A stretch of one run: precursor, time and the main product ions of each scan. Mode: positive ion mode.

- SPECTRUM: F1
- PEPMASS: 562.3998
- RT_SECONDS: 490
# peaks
88.1115[16]
134.0899[2]
134.0981[1]
183.0975[1]
465.3712[1]
545.4687[4]
562.3962[100]

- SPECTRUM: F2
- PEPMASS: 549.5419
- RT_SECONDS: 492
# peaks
107.0496[18]
108.0530[5]
121.0650[2]
149.0594[37]
150.0629[13]
163.1112[5]
164.1158[2]
167.0699[20]
168.0737[7]
205.1210[2]
206.1249[2]
219.1747[2]
220.1766[2]
419.3519[27]
420.3544[77]
475.4126[16]
476.4166[100]
489.2506[1]
532.4792[19]

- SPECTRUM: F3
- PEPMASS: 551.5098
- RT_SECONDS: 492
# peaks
108.0546[5]
149.0593[11]
150.0605[9]
151.0644[7]
168.0739[8]
169.0736[5]
299.3509[6]
420.3472[3]
421.3530[20]
422.3591[36]
464.5016[4]
476.4034[10]
477.4153[9]
477.4310[16]
477.4993[10]
478.4240[60]
491.2611[3]
534.4796[23]
549.8596[7]
551.5065[100]

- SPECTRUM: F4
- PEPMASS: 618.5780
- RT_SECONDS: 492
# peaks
88.0785[4]
88.1133[37]
228.2674[11]
251.2587[3]
264.2641[1]
265.2758[7]
266.2672[3]
278.2523[1]
369.3526[1]
600.5607[1]
600.5996[7]
601.3184[1]
601.4084[3]
601.5382[1]
618.5854[100]

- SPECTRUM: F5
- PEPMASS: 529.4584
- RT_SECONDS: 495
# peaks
57.0709[1]
119.0464[1]
147.0435[13]
165.0535[22]
203.1055[10]
221.1148[23]
235.1646[1]
259.1696[31]
277.1801[6]
427.3245[1]
469.3375[1]
473.3961[14]
487.4445[1]
527.7693[1]
529.4565[100]

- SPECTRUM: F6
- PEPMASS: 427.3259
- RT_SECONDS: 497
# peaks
59.0616[1]
84.0859[1]
88.1125[1]
100.1098[1]
102.1261[2]
118.9197[1]
121.1018[1]
139.1129[1]
162.9451[13]
185.1163[7]
203.1364[1]
222.0123[3]
264.2671[10]
289.9228[2]
295.2054[2]
412.3113[1]
418.3244[21]
427.3248[100]

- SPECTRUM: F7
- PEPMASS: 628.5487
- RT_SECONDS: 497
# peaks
100.1128[6]
109.1035[1]
133.0887[1]
155.1423[1]
183.1773[1]
238.1490[1]
309.2700[1]
313.2679[1]
342.3127[1]
355.2835[14]
355.3224[2]
383.3123[26]
411.3455[31]
439.3730[9]
467.4063[29]
467.4382[1]
495.4317[5]
495.4574[2]
523.4722[5]
551.4922[1]
593.5498[7]
611.5446[1]
626.5338[1]
628.5470[100]

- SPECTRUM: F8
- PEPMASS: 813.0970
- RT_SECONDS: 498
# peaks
252.2688[3]
264.2686[34]
282.2805[4]
368.3882[2]
602.6232[2]
614.6221[14]
616.6366[3]
632.6322[50]
650.6396[6]
794.6846[100]
795.6907[2]

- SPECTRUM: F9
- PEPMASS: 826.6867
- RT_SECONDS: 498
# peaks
125.0047[1]
184.0724[24]
264.2648[1]
391.2868[1]
436.3287[2]
575.5031[3]
614.6130[3]
638.5907[1]
646.6545[2]
654.6096[13]
664.6442[2]
664.6732[1]
767.4868[1]
767.5695[4]
778.5973[28]
797.1332[2]
808.6110[2]
808.6942[6]
808.7314[2]
809.6257[3]
813.1113[1]
815.6953[100]
821.7278[1]
824.5502[1]

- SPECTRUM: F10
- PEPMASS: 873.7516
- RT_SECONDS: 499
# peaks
184.0726[15]
786.5920[5]
797.6868[2]
815.6947[100]
873.7469[30]

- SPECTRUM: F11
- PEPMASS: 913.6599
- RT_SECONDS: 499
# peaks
102.1288[1]
264.2672[1]
265.2723[1]
492.3683[1]
556.3454[2]
614.6171[1]
615.6196[1]
616.6215[1]
632.6147[1]
633.6297[3]
634.6389[4]
764.5654[1]
794.5742[2]
794.6819[2]
795.6894[3]
796.6866[12]
812.6805[1]
813.7032[1]
814.6972[6]
853.6422[1]
854.5841[1]
913.6593[100]

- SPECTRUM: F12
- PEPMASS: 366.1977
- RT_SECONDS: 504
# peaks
60.0835[2]
88.1140[33]
181.0748[4]
201.0466[10]
223.1088[4]
279.0916[100]
366.1980[20]

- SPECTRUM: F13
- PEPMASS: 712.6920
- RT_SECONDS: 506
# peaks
59.0633[9]
88.1125[3]
88.1213[1]
89.1169[1]
100.1142[1]
265.2641[1]
267.2665[1]
282.2901[1]
369.3496[3]
412.4183[1]
439.3504[1]
439.3734[1]
495.4417[2]
565.5098[1]
579.5518[1]
604.5876[1]
606.5950[1]
625.4526[1]
636.6229[1]
644.5854[2]
654.6268[2]
654.6426[2]
667.6429[2]
676.6472[1]
677.5554[1]
694.6108[6]
694.6732[3]
712.6871[100]

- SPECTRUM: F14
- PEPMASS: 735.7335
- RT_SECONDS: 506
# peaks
88.1128[31]
184.0715[1]
264.2666[3]
282.2780[1]
612.6046[2]
630.6141[20]
648.6262[9]
735.7286[100]

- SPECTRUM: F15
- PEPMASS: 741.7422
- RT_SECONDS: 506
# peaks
59.0621[2]
88.1134[27]
118.1218[2]
184.0756[2]
282.2780[3]
283.2888[2]
351.3331[3]
355.1859[4]
369.3469[5]
373.1801[2]
373.2004[8]
439.3324[2]
440.3478[3]
467.3645[6]
468.3704[8]
552.5063[4]
628.6303[8]
632.6307[10]
636.6232[7]
654.6332[16]
654.6541[5]
681.5465[6]
682.4916[3]
696.6230[24]
696.6596[3]
724.5345[2]
724.5801[4]
741.7420[100]

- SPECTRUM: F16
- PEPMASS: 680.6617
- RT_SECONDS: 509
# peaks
59.0638[7]
264.2655[1]
369.3492[2]
413.2690[1]
439.2066[2]
495.2656[16]
512.2436[1]
551.3257[18]
607.3909[31]
644.6146[1]
662.6425[5]
663.4506[100]
663.5579[1]
680.6624[59]

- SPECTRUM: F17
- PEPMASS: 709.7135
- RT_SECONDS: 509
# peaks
59.0649[2]
88.1135[23]
264.2708[4]
282.2851[1]
313.2741[1]
496.2838[2]
503.4302[2]
604.5927[11]
604.6163[2]
622.6147[2]
632.6410[3]
664.4471[13]
692.4722[4]
707.3465[1]
707.3690[1]
709.7090[100]

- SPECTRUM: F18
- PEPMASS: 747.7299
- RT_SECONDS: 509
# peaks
184.0712[3]
262.2523[10]
264.2672[11]
280.2668[2]
282.2787[3]
308.2087[1]
343.2289[1]
369.3494[10]
370.3546[11]
430.3410[2]
600.5889[2]
600.6126[2]
612.5981[4]
612.6164[1]
630.6119[100]
648.6240[26]
687.5748[3]
712.5494[1]
747.7285[24]

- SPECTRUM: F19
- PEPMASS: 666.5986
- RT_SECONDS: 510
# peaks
88.1134[1]
262.2505[2]
263.2387[2]
280.2655[3]
298.2744[2]
311.2923[2]
313.2793[1]
316.2858[2]
337.2721[6]
339.2863[22]
341.3031[3]
365.3077[4]
367.3180[18]
369.3316[3]
369.3494[4]
607.5643[2]
630.6129[2]
631.5601[100]
648.6306[23]
649.5718[8]
649.6491[2]

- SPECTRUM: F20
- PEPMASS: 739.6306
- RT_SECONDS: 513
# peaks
59.0637[5]
88.1156[3]
102.1288[1]
282.2808[5]
369.3470[1]
370.3657[2]
371.1697[1]
413.2588[2]
413.2820[1]
434.2816[2]
556.4966[2]
654.6426[1]
670.6066[1]
679.4349[1]
680.4924[8]
686.5555[2]
704.5681[6]
704.7010[1]
722.5139[4]
722.5526[2]
739.6282[100]

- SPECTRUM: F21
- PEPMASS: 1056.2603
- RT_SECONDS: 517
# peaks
266.9978[1]
281.0496[3]
297.0836[1]
341.0159[4]
355.0676[11]
371.0992[14]
415.0315[1]
429.0876[6]
445.1176[10]
503.1047[1]
519.1361[3]
837.6565[1]
973.4598[1]
1025.1243[1]
1026.0623[1]
1056.2635[100]

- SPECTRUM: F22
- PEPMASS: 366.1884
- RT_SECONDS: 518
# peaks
88.1135[37]
201.0446[12]
279.0928[100]
314.9216[1]
324.2082[2]
348.9775[2]
349.2955[1]

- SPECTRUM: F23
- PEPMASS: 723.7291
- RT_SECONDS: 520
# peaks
88.1132[31]
135.1192[1]
147.1158[2]
161.1315[1]
175.1481[1]
243.2078[2]
257.2267[1]
264.2691[4]
287.2746[1]
301.2130[2]
302.2192[2]
319.2275[2]
320.2328[3]
337.2381[1]
355.1889[2]
369.3511[37]
370.3536[47]
600.6075[3]
608.5764[1]
618.6144[16]
636.6233[8]
663.4518[4]
670.5552[2]
688.5700[5]
706.4782[1]
706.5772[3]
721.2464[1]
723.7307[100]

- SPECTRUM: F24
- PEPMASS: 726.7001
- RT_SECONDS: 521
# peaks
59.0628[17]
88.1132[100]
89.1163[6]
235.0966[7]
336.1255[4]
357.2063[17]
358.1948[4]
358.2110[9]
369.3450[10]
369.3564[5]
370.3544[10]
371.3591[7]
372.3611[6]
425.3296[5]
453.3561[4]
579.5331[4]
611.5526[3]
619.6332[6]
667.4855[3]
668.6205[8]
668.6572[7]
691.5690[9]
708.6868[4]

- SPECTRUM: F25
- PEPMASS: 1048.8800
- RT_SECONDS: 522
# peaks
413.2633[10]
658.6055[100]
935.5598[1]
1031.7637[1]
1048.8733[81]

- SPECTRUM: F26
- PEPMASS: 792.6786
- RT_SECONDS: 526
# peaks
88.1129[20]
184.0704[4]
310.3081[14]
385.2708[8]
439.3351[1]
453.3612[1]
493.3735[1]
574.5046[1]
603.5135[1]
605.4818[1]
607.5794[1]
732.5732[1]
732.6316[1]
757.6002[1]
774.5681[2]
774.6564[2]
790.1003[1]
792.6766[100]

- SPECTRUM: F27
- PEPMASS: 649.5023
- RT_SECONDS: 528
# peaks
88.1128[16]
280.2691[1]
281.2470[2]
282.2543[2]
369.3465[2]
369.3936[1]
370.3479[4]
562.3998[100]
614.5955[17]
631.6251[6]
649.4978[42]

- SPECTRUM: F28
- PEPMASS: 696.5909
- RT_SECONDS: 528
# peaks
59.0637[2]
135.1178[1]
147.1154[2]
149.1330[1]
161.1290[2]
175.1436[1]
203.1768[2]
205.1932[1]
229.1942[1]
243.2076[2]
259.2442[2]
264.2696[2]
293.2108[14]
311.2196[11]
369.3479[100]
579.5251[2]
581.5376[28]
615.6301[1]
632.6431[1]
633.6309[8]
651.6395[4]
679.5622[15]
696.5860[44]

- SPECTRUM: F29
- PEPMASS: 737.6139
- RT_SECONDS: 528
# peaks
59.0632[4]
88.1132[93]
264.2694[10]
282.2733[2]
432.2813[3]
579.5267[4]
602.6144[3]
614.6061[3]
620.6204[5]
632.6282[58]
638.6367[10]
650.6417[22]
702.5726[8]
720.5867[3]
735.3848[3]
737.6121[100]

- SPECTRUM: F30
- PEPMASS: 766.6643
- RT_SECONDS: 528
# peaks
88.1127[13]
102.1298[2]
103.1289[1]
184.0714[1]
188.1409[1]
264.2700[1]
291.2331[1]
313.2755[1]
338.2094[1]
414.2726[1]
465.3613[1]
493.3814[1]
580.3820[1]
580.5321[2]
581.5486[7]
633.6328[1]
672.6312[2]
679.6281[1]
706.4115[1]
706.4995[2]
707.4932[2]
748.5615[1]
748.7122[1]
749.5049[1]
764.2457[1]
766.6600[100]

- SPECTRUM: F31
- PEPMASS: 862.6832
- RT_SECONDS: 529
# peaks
545.4493[9]
547.4669[23]
549.4872[10]
565.4626[6]
571.4587[9]
573.4765[18]
577.5118[6]
589.4379[5]
599.5034[7]
601.5185[10]
715.4554[7]
721.6578[15]
761.5842[5]
802.4927[5]
802.6006[14]
809.6713[10]
827.7024[100]
845.7135[13]

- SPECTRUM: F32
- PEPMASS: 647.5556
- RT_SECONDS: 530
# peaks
332.3193[1]
347.1770[2]
360.3523[2]
385.2277[1]
441.2897[4]
591.3931[1]
612.5937[22]
647.5543[100]

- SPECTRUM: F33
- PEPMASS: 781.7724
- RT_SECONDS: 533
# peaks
86.0965[3]
88.1126[2]
102.1277[2]
132.0799[1]
132.1165[1]
132.1387[100]
184.0722[7]
221.0540[1]
223.0498[2]
475.3166[2]
476.3317[4]
576.5041[3]
598.4885[10]
672.6245[2]
673.6251[2]
682.6580[7]
682.6823[4]
699.5814[2]
699.6246[6]
721.4869[2]
722.4787[18]
726.5512[2]
728.6161[4]
746.6191[18]
763.6478[3]
764.5830[2]
764.6245[4]
781.7687[94]

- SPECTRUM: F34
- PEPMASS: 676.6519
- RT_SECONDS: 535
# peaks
252.2715[2]
262.2513[8]
264.2669[25]
282.2792[4]
290.2887[4]
385.3417[1]
547.2977[1]
557.1450[1]
589.5315[1]
616.1793[1]
628.6459[4]
640.6309[9]
640.6541[4]
658.6461[100]
659.6024[3]

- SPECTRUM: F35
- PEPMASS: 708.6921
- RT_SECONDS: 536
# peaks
59.0631[9]
88.1121[3]
264.2698[1]
367.3260[1]
369.3495[2]
409.3384[2]
411.3429[1]
547.4769[2]
575.5223[1]
593.5118[1]
607.4103[1]
632.5945[1]
632.6280[3]
650.6396[1]
663.4435[2]
673.5917[2]
690.6731[2]
691.5809[1]
691.6964[6]
691.7480[1]
708.6956[100]

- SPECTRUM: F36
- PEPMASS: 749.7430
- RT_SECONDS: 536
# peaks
100.1133[1]
102.1261[2]
184.0697[3]
264.2661[22]
282.2689[4]
370.3470[3]
433.3550[4]
614.6182[10]
632.6351[100]
648.5414[3]
650.6235[6]
650.6472[22]
650.6792[2]
732.7089[2]
747.1617[3]
749.7478[32]

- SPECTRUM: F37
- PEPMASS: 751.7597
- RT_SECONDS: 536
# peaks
88.1132[38]
89.1166[2]
102.1290[22]
264.2650[4]
301.2120[5]
398.3830[6]
579.5400[2]
632.6238[9]
633.6311[9]
634.6354[16]
646.6453[12]
650.6411[10]
652.6426[7]
652.6746[6]
664.6515[3]
710.3651[5]
710.3901[2]
734.6031[2]
751.7605[100]

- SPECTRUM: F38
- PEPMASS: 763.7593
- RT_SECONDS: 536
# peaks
88.1135[17]
101.1161[5]
184.0727[100]
185.0745[17]
646.6454[19]
646.6765[11]
658.6552[5]
664.6564[16]
676.6617[8]
763.7582[84]

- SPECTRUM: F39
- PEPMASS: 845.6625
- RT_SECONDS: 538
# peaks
184.0719[35]
185.0770[5]
186.0753[1]
243.0766[1]
244.0801[1]
351.1340[2]
407.1935[1]
550.4815[2]
572.4637[1]
646.4551[2]
743.6179[1]
758.5632[100]
785.4400[1]
785.5670[2]
785.6270[4]
785.6685[2]
787.5978[18]
827.7125[2]
828.6830[14]
828.7241[1]
828.7379[1]

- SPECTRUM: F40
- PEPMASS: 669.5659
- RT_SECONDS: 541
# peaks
59.0640[2]
88.1116[3]
135.1130[3]
147.1199[4]
161.1311[3]
175.1485[6]
203.1822[6]
243.2050[9]
267.2702[2]
279.0897[2]
287.2683[8]
301.1702[7]
301.1900[2]
301.2102[3]
315.3051[2]
365.3105[2]
367.3406[5]
369.3499[100]
413.2612[4]
441.2764[2]
512.4201[2]
527.7946[3]
633.5172[3]
647.4553[27]
651.5951[3]
651.6277[7]
651.6725[4]
652.6269[7]

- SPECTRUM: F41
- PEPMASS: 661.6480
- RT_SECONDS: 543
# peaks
346.3337[6]
360.3513[6]
626.6083[100]
643.6583[1]
644.6196[3]
661.6483[12]

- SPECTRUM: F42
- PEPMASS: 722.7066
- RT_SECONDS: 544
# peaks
59.0635[8]
280.2622[1]
369.3565[2]
370.3615[1]
371.3510[1]
423.3506[1]
425.3687[4]
449.3557[4]
561.5070[1]
575.5017[6]
575.5233[2]
581.5350[1]
581.5605[1]
607.5627[1]
646.6363[1]
646.6593[2]
686.6556[1]
687.6091[1]
687.6881[1]
704.6658[2]
704.6955[2]
704.7266[1]
705.4883[1]
705.6121[1]
705.6290[1]
705.6580[1]
720.3267[1]
722.7064[100]

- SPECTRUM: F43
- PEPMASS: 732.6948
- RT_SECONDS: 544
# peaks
88.1138[14]
102.1288[1]
133.0864[2]
177.1147[2]
184.0728[7]
193.0150[1]
221.1376[1]
265.1591[1]
353.2307[1]
369.3537[1]
370.3466[2]
371.3532[2]
381.3489[1]
383.3360[2]
411.3628[1]
429.3663[1]
441.2809[2]
547.3323[7]
645.6046[1]
696.5496[1]
715.4540[1]
715.5176[3]
715.5870[6]
730.2446[1]
732.6914[100]

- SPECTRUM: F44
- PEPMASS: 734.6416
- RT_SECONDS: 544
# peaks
88.1128[7]
100.1152[1]
147.1140[1]
184.0731[17]
264.2668[1]
327.0687[1]
356.9874[1]
369.3490[7]
395.3690[1]
547.4620[2]
555.2835[2]
575.4892[3]
575.5015[1]
609.2418[2]
639.3065[1]
670.6452[2]
670.6763[1]
674.5967[1]
734.6356[100]

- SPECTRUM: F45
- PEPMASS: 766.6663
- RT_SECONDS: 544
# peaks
88.1133[7]
100.1142[5]
102.1287[14]
103.1305[2]
184.0747[3]
265.2704[1]
375.2451[1]
493.3996[1]
580.5217[3]
581.5313[4]
625.5137[1]
646.6450[1]
647.6504[1]
649.6539[4]
661.5150[1]
665.6580[1]
667.6623[2]
681.6216[19]
689.4900[1]
707.4448[1]
707.4823[1]
731.5927[1]
748.7143[2]
766.6729[100]

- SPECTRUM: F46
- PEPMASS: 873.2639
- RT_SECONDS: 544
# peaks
59.0648[4]
184.0703[11]
184.0796[5]
559.4520[2]
813.4189[3]
873.2623[100]

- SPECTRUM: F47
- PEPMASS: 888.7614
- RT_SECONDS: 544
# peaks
259.2071[2]
313.2681[2]
571.4670[5]
573.4862[9]
574.5021[1]
575.5008[17]
576.5021[2]
577.5135[7]
589.4745[6]
590.4751[3]
591.4938[10]
593.5029[2]
597.4860[11]
599.4964[3]
601.5148[4]
603.5227[2]
614.4811[2]
615.4937[6]
617.5105[2]
741.5961[1]
787.5983[3]
830.6868[1]
835.7097[5]
853.7231[100]
870.7542[1]
871.7266[9]
885.9174[1]
888.7559[98]

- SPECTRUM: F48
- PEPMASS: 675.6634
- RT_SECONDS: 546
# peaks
360.3509[24]
640.6251[100]
658.6348[3]
675.6617[13]

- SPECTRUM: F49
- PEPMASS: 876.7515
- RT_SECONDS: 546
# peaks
184.0728[2]
486.5021[1]
551.4984[2]
559.4755[1]
561.4846[1]
562.4869[1]
563.4963[3]
573.4825[2]
575.5017[2]
577.4785[1]
577.5094[4]
579.4971[3]
585.4833[2]
587.4989[2]
599.4940[2]
601.5088[2]
603.4579[4]
603.5263[3]
788.5924[1]
789.6116[11]
791.6077[1]
823.7151[2]
840.6660[1]
841.7207[18]
858.7167[1]
859.6358[1]
859.6970[7]
876.7448[100]

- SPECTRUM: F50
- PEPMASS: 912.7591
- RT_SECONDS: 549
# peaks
179.1402[1]
277.2148[2]
279.2310[1]
337.2735[1]
551.5027[1]
575.5067[2]
576.5049[1]
577.5168[5]
591.4944[1]
593.4546[1]
593.5062[1]
595.4634[1]
597.4855[2]
599.4996[15]
601.5156[14]
613.4794[17]
615.4939[39]
617.5126[4]
621.4797[1]
639.4943[1]
811.6011[1]
877.7200[8]
894.7450[1]
895.7335[40]
912.7578[100]

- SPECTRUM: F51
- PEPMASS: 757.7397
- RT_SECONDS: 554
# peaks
55.0576[1]
83.0870[2]
100.1134[35]
337.2413[5]
338.2449[5]
397.2919[1]
398.2982[1]
637.5322[1]
696.5839[1]
697.5853[17]
755.3121[1]
757.7399[100]

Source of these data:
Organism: Rattus norvegicus
Sample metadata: time: 106 week of age; material: plasma; treatment: untrained control; sex: Female; method: RP LC-QTOF; strain: high responder to training (HRT)
Data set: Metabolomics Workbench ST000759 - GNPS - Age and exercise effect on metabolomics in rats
